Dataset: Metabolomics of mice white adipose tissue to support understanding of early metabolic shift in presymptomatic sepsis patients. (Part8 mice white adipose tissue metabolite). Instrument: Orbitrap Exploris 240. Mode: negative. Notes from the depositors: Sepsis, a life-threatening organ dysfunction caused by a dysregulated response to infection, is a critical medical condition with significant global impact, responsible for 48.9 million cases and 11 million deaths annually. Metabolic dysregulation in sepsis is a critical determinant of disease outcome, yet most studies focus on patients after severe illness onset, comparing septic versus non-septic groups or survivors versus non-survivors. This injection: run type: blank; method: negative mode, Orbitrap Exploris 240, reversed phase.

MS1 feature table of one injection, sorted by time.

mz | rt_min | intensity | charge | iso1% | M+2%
538.826 | 14.20 | 3.1e4 | - | - | -
251.938 | 14.21 | 4.8e4 | - | - | -
178.961 | 14.21 | 2.8e4 | - | - | -
216.870 | 14.22 | 4.0e4 | - | - | -
131.944 | 14.22 | 3.5e4 | - | - | -
102.933 | 14.23 | 6.9e4 | - | - | -
246.908 | 14.23 | 3.7e4 | - | - | -
100.953 | 14.23 | 2.9e4 | - | - | -
218.952 | 14.23 | 2.8e4 | - | - | -
155.897 | 14.24 | 5.2e4 | - | - | -
182.902 | 14.24 | 3.6e4 | - | - | -
208.977 | 14.24 | 3.6e4 | - | - | -
407.879 | 14.24 | 3.6e4 | - | - | -
172.894 | 14.24 | 3.5e4 | - | - | -
178.904 | 14.24 | 3.3e4 | - | - | -
343.893 | 14.24 | 2.8e4 | - | - | -
201.866 | 14.25 | 3.7e4 | - | - | -
146.884 | 14.25 | 3.4e4 | - | - | -
181.908 | 14.27 | 3.5e4 | - | - | -
292.883 | 14.27 | 2.9e4 | - | - | -
403.849 | 14.27 | 2.9e4 | - | - | -
271.874 | 14.28 | 5.8e4 | - | - | -
147.947 | 14.28 | 4.7e4 | - | - | -
553.876 | 14.28 | 3.7e4 | - | - | -
235.827 | 14.28 | 3.7e4 | - | - | -
133.904 | 14.28 | 3.5e4 | - | - | -
244.884 | 14.28 | 3.4e4 | - | - | -
114.949 | 14.28 | 3.2e4 | - | - | -
141.936 | 14.28 | 3.1e4 | - | - | -
319.890 | 14.28 | 2.8e4 | - | - | -
673.742 | 14.29 | 4.0e4 | - | - | -
342.854 | 14.29 | 3.8e4 | - | - | -
318.798 | 14.29 | 3.8e4 | - | - | -
320.834 | 14.29 | 3.6e4 | - | - | -
228.897 | 14.29 | 3.5e4 | - | - | -
147.942 | 14.29 | 3.4e4 | - | - | -
189.940 | 14.29 | 2.7e4 | - | - | -
394.818 | 14.29 | 2.5e4 | - | - | -
496.790 | 14.30 | 4.2e4 | - | - | -
488.778 | 14.30 | 3.8e4 | - | - | -
417.850 | 14.30 | 3.0e4 | - | - | -
318.891 | 14.30 | 2.9e4 | - | - | -
576.863 | 14.31 | 4.6e4 | - | - | -
231.871 | 14.31 | 4.3e4 | - | - | -
187.098 | 14.31 | 4.0e4 | - | - | -
225.799 | 14.31 | 3.8e4 | - | - | -
557.871 | 14.31 | 3.6e4 | - | - | -
678.797 | 14.31 | 2.9e4 | - | - | -
262.858 | 14.31 | 2.9e4 | - | - | -
102.934 | 14.32 | 8.9e4 | - | - | -
463.890 | 14.32 | 3.9e4 | - | - | -
594.838 | 14.32 | 3.3e4 | - | - | -
128.871 | 14.32 | 3.2e4 | - | - | -
147.935 | 14.32 | 3.2e4 | - | - | -
256.921 | 14.32 | 2.8e4 | - | - | -
216.871 | 14.33 | 3.9e4 | - | - | -
306.908 | 14.33 | 3.4e4 | - | - | -
168.836 | 14.35 | 4.5e4 | - | - | -
641.777 | 14.35 | 4.0e4 | - | - | -
191.946 | 14.35 | 3.7e4 | - | - | -
96.960 | 14.35 | 2.9e4 | - | - | -
402.867 | 14.36 | 5.1e4 | - | - | -
452.923 | 14.36 | 4.1e4 | - | - | -
517.779 | 14.36 | 3.4e4 | - | - | -
452.182 | 14.38 | 4.7e4 | - | - | -
669.749 | 14.38 | 3.6e4 | - | - | -
475.196 | 14.39 | 8.5e4 | - | - | -
507.876 | 14.39 | 3.8e4 | - | - | -
477.141 | 14.39 | 3.5e4 | - | - | -
404.954 | 14.39 | 3.4e4 | - | - | -
157.881 | 14.39 | 2.9e4 | - | - | -
155.897 | 14.39 | 2.8e4 | - | - | -
219.951 | 14.40 | 1.1e5 | - | - | -
446.103 | 14.40 | 6.0e4 | - | - | -
501.155 | 14.40 | 5.3e4 | - | - | -
357.922 | 14.40 | 4.7e4 | - | - | -
246.908 | 14.40 | 4.0e4 | - | - | -
330.899 | 14.40 | 3.8e4 | - | - | -
260.902 | 14.40 | 3.4e4 | - | - | -
433.872 | 14.40 | 2.9e4 | - | - | -
503.156 | 14.41 | 8.0e4 | - | - | -
633.167 | 14.41 | 7.6e4 | - | - | -
445.239 | 14.41 | 6.8e4 | - | - | -
712.459 | 14.41 | 5.2e4 | - | - | -
265.148 | 14.41 | 4.4e4 | - | - | -
505.157 | 14.41 | 3.8e4 | - | - | -
262.858 | 14.41 | 3.4e4 | - | - | -
320.834 | 14.41 | 3.2e4 | - | - | -
372.901 | 14.42 | 6.2e4 | - | - | -
672.780 | 14.42 | 4.8e4 | - | - | -
130.984 | 14.42 | 4.2e4 | - | - | -
544.818 | 14.42 | 4.0e4 | - | - | -
444.879 | 14.42 | 3.8e4 | - | - | -
300.953 | 14.42 | 3.5e4 | - | - | -
499.155 | 14.42 | 3.4e4 | - | - | -
284.878 | 14.42 | 3.3e4 | - | - | -
701.155 | 14.42 | 2.9e4 | - | - | -
471.200 | 14.43 | 5.1e4 | - | - | -
565.096 | 14.43 | 4.8e4 | - | - | -
497.156 | 14.43 | 4.2e4 | - | - | -
262.888 | 14.43 | 3.3e4 | - | - | -
189.940 | 14.43 | 2.8e4 | - | - | -
306.925 | 14.43 | 2.6e4 | - | - | -
402.164 | 14.44 | 1.0e5 | - | - | -
473.191 | 14.44 | 7.6e4 | - | - | -
241.914 | 14.44 | 6.8e4 | - | - | -
440.155 | 14.44 | 6.0e4 | - | - | -
444.106 | 14.44 | 5.7e4 | - | - | -
390.873 | 14.44 | 5.4e4 | - | - | -
500.156 | 14.44 | 5.4e4 | - | - | -
171.947 | 14.44 | 5.3e4 | - | - | -
538.187 | 14.44 | 4.9e4 | - | - | -
164.896 | 14.44 | 4.8e4 | - | - | -
174.952 | 14.44 | 4.7e4 | - | - | -
248.922 | 14.44 | 4.5e4 | - | - | -
410.198 | 14.44 | 4.3e4 | - | - | -
261.881 | 14.44 | 3.9e4 | - | - | -
276.896 | 14.44 | 3.6e4 | - | - | -
463.890 | 14.44 | 3.6e4 | - | - | -
442.152 | 14.44 | 3.3e4 | - | - | -
199.851 | 14.44 | 3.0e4 | - | - | -
219.845 | 14.44 | 3.0e4 | - | - | -
251.915 | 14.44 | 2.9e4 | - | - | -
470.198 | 14.45 | 7.9e4 | - | - | -
487.170 | 14.45 | 7.7e4 | - | - | -
118.993 | 14.45 | 5.5e4 | - | - | -
451.187 | 14.45 | 3.5e4 | - | - | -
422.230 | 14.45 | 3.3e4 | - | - | -
419.239 | 14.45 | 3.1e4 | - | - | -
466.161 | 14.46 | 6.5e4 | - | - | -
519.778 | 14.46 | 4.3e4 | - | - | -
104.929 | 14.46 | 4.1e4 | - | - | -
461.216 | 14.46 | 4.0e4 | - | - | -
766.696 | 14.46 | 3.3e4 | - | - | -
236.920 | 14.46 | 3.2e4 | - | - | -
203.074 | 14.46 | 3.1e4 | - | - | -
123.911 | 14.46 | 2.8e4 | - | - | -
175.962 | 14.47 | 5.4e4 | - | - | -
355.849 | 14.47 | 3.2e4 | - | - | -
575.125 | 14.49 | 6.1e4 | - | - | -
502.157 | 14.49 | 3.3e4 | - | - | -
343.893 | 14.49 | 3.2e4 | - | - | -
451.808 | 14.49 | 2.7e4 | - | - | -
212.921 | 14.50 | 5.9e4 | - | - | -
418.846 | 14.50 | 4.0e4 | - | - | -
384.874 | 14.50 | 3.8e4 | - | - | -
162.933 | 14.50 | 3.7e4 | - | - | -
134.875 | 14.50 | 3.4e4 | - | - | -
414.851 | 14.50 | 3.4e4 | - | - | -
195.855 | 14.51 | 3.9e4 | - | - | -
285.853 | 14.51 | 3.8e4 | - | - | -
462.878 | 14.52 | 8.1e4 | - | - | -
319.890 | 14.52 | 4.2e4 | - | - | -
101.981 | 14.52 | 3.6e4 | - | - | -
570.844 | 14.52 | 2.7e4 | - | - | -
172.830 | 14.52 | 2.5e4 | - | - | -
744.784 | 14.53 | 3.5e4 | - | - | -
407.879 | 14.53 | 3.3e4 | - | - | -
193.839 | 14.54 | 4.2e4 | - | - | -
259.872 | 14.54 | 3.2e4 | - | - | -
199.887 | 14.55 | 3.9e4 | - | - | -
147.942 | 14.55 | 3.7e4 | - | - | -
102.957 | 14.55 | 2.6e4 | - | - | -
102.933 | 14.56 | 6.9e4 | - | - | -
155.897 | 14.56 | 4.0e4 | - | - | -
114.949 | 14.56 | 3.7e4 | - | - | -
256.868 | 14.56 | 3.1e4 | - | - | -
214.880 | 14.56 | 2.8e4 | - | - | -
488.808 | 14.56 | 2.4e4 | - | - | -
219.951 | 14.57 | 1.1e5 | - | - | -
342.854 | 14.57 | 3.9e4 | - | - | -
191.946 | 14.57 | 3.1e4 | - | - | -
778.711 | 14.58 | 3.9e4 | - | - | -
474.781 | 14.58 | 3.9e4 | - | - | -
602.765 | 14.58 | 2.8e4 | - | - | -
328.891 | 14.58 | 2.8e4 | - | - | -
167.923 | 14.58 | 2.5e4 | - | - | -
417.849 | 14.58 | 2.5e4 | - | - | -
284.878 | 14.60 | 3.1e4 | - | - | -
222.841 | 14.60 | 2.8e4 | - | - | -
337.876 | 14.60 | 2.5e4 | - | - | -
621.765 | 14.60 | 2.4e4 | - | - | -
263.866 | 14.61 | 4.2e4 | - | - | -
136.906 | 14.61 | 3.6e4 | - | - | -
102.934 | 14.62 | 7.1e4 | - | - | -
690.749 | 14.62 | 4.0e4 | - | - | -
340.203 | 14.62 | 3.9e4 | - | - | -
553.877 | 14.62 | 3.4e4 | - | - | -
624.707 | 14.62 | 3.0e4 | - | - | -
616.768 | 14.63 | 3.9e4 | - | - | -
594.838 | 14.63 | 3.4e4 | - | - | -
522.776 | 14.63 | 3.4e4 | - | - | -
227.887 | 14.63 | 2.8e4 | - | - | -
308.864 | 14.64 | 3.5e4 | - | - | -
306.924 | 14.64 | 3.4e4 | - | - | -
161.884 | 14.64 | 2.6e4 | - | - | -
466.796 | 14.65 | 3.4e4 | - | - | -
630.764 | 14.65 | 3.4e4 | - | - | -
189.940 | 14.65 | 2.9e4 | - | - | -
367.877 | 14.65 | 2.9e4 | - | - | -
152.978 | 14.65 | 2.7e4 | - | - | -
641.776 | 14.65 | 2.6e4 | - | - | -
582.881 | 14.66 | 3.2e4 | - | - | -
182.902 | 14.67 | 4.6e4 | - | - | -
678.796 | 14.67 | 4.2e4 | - | - | -
539.826 | 14.67 | 2.9e4 | - | - | -
579.814 | 14.67 | 2.7e4 | - | - | -
325.907 | 14.68 | 3.8e4 | - | - | -
488.778 | 14.68 | 3.7e4 | - | - | -
500.783 | 14.68 | 2.4e4 | - | - | -
538.801 | 14.69 | 3.7e4 | - | - | -
384.874 | 14.71 | 3.8e4 | - | - | -
365.884 | 14.71 | 3.6e4 | - | - | -
530.792 | 14.72 | 3.8e4 | - | - | -
256.921 | 14.72 | 3.5e4 | - | - | -
124.891 | 14.72 | 3.4e4 | - | - | -
330.827 | 14.72 | 3.0e4 | - | - | -
597.790 | 14.72 | 2.9e4 | - | - | -
535.807 | 14.73 | 3.4e4 | - | - | -
117.000 | 14.73 | 3.2e4 | - | - | -
244.884 | 14.73 | 2.7e4 | - | - | -
178.961 | 14.74 | 2.8e4 | - | - | -
348.839 | 14.74 | 2.6e4 | - | - | -
451.808 | 14.75 | 3.4e4 | - | - | -
450.842 | 14.75 | 3.0e4 | - | - | -
343.893 | 14.75 | 3.0e4 | - | - | -
321.872 | 14.75 | 2.7e4 | - | - | -
539.825 | 14.76 | 3.8e4 | - | - | -
261.889 | 14.76 | 2.9e4 | - | - | -
236.880 | 14.77 | 3.5e4 | - | - | -
579.814 | 14.77 | 3.4e4 | - | - | -
221.842 | 14.77 | 3.2e4 | - | - | -
259.872 | 14.77 | 3.0e4 | - | - | -
320.834 | 14.77 | 2.8e4 | - | - | -
246.908 | 14.78 | 3.7e4 | - | - | -
860.679 | 14.78 | 3.0e4 | - | - | -
657.717 | 14.79 | 3.2e4 | - | - | -
134.875 | 14.79 | 3.1e4 | - | - | -
342.825 | 14.79 | 2.7e4 | - | - | -
790.696 | 14.79 | 2.7e4 | - | - | -
450.185 | 14.79 | 2.5e4 | - | - | -
119.033 | 14.79 | 2.4e4 | - | - | -
602.766 | 14.79 | 2.3e4 | - | - | -
219.951 | 14.80 | 1.1e5 | - | - | -
673.742 | 14.80 | 3.7e4 | - | - | -
369.877 | 14.80 | 3.1e4 | - | - | -
437.814 | 14.80 | 3.0e4 | - | - | -
174.961 | 14.80 | 2.8e4 | - | - | -
350.857 | 14.80 | 2.6e4 | - | - | -
624.707 | 14.81 | 3.5e4 | - | - | -
488.808 | 14.81 | 2.6e4 | - | - | -
306.924 | 14.83 | 3.3e4 | - | - | -
147.939 | 14.83 | 3.2e4 | - | - | -
462.878 | 14.84 | 6.2e4 | - | - | -
507.876 | 14.84 | 3.5e4 | - | - | -
778.711 | 14.84 | 3.3e4 | - | - | -
258.890 | 14.84 | 3.3e4 | - | - | -
460.857 | 14.84 | 2.7e4 | - | - | -
385.163 | 14.85 | 3.5e4 | - | - | -
426.103 | 14.85 | 2.9e4 | - | - | -
199.851 | 14.85 | 2.8e4 | - | - | -
104.929 | 14.86 | 3.5e4 | - | - | -
179.903 | 14.86 | 3.3e4 | - | - | -
348.839 | 14.86 | 3.0e4 | - | - | -
669.750 | 14.87 | 3.7e4 | - | - | -
285.853 | 14.87 | 3.5e4 | - | - | -
100.953 | 14.87 | 3.0e4 | - | - | -
327.906 | 14.89 | 3.7e4 | - | - | -
292.883 | 14.89 | 3.5e4 | - | - | -
482.811 | 14.89 | 3.0e4 | - | - | -
178.904 | 14.89 | 2.8e4 | - | - | -
276.896 | 14.90 | 3.5e4 | - | - | -
256.868 | 14.90 | 3.2e4 | - | - | -
131.944 | 14.90 | 3.1e4 | - | - | -
299.825 | 14.90 | 2.9e4 | - | - | -
690.750 | 14.90 | 2.6e4 | - | - | -
263.866 | 14.91 | 4.2e4 | - | - | -
466.796 | 14.91 | 3.7e4 | - | - | -
744.784 | 14.91 | 3.6e4 | - | - | -
214.926 | 14.91 | 2.9e4 | - | - | -
159.878 | 14.91 | 2.7e4 | - | - | -
116.907 | 14.91 | 2.6e4 | - | - | -
522.776 | 14.92 | 2.5e4 | - | - | -
754.077 | 14.93 | 3.3e4 | - | - | -
225.799 | 14.93 | 2.6e4 | - | - | -
152.978 | 14.93 | 2.5e4 | - | - | -
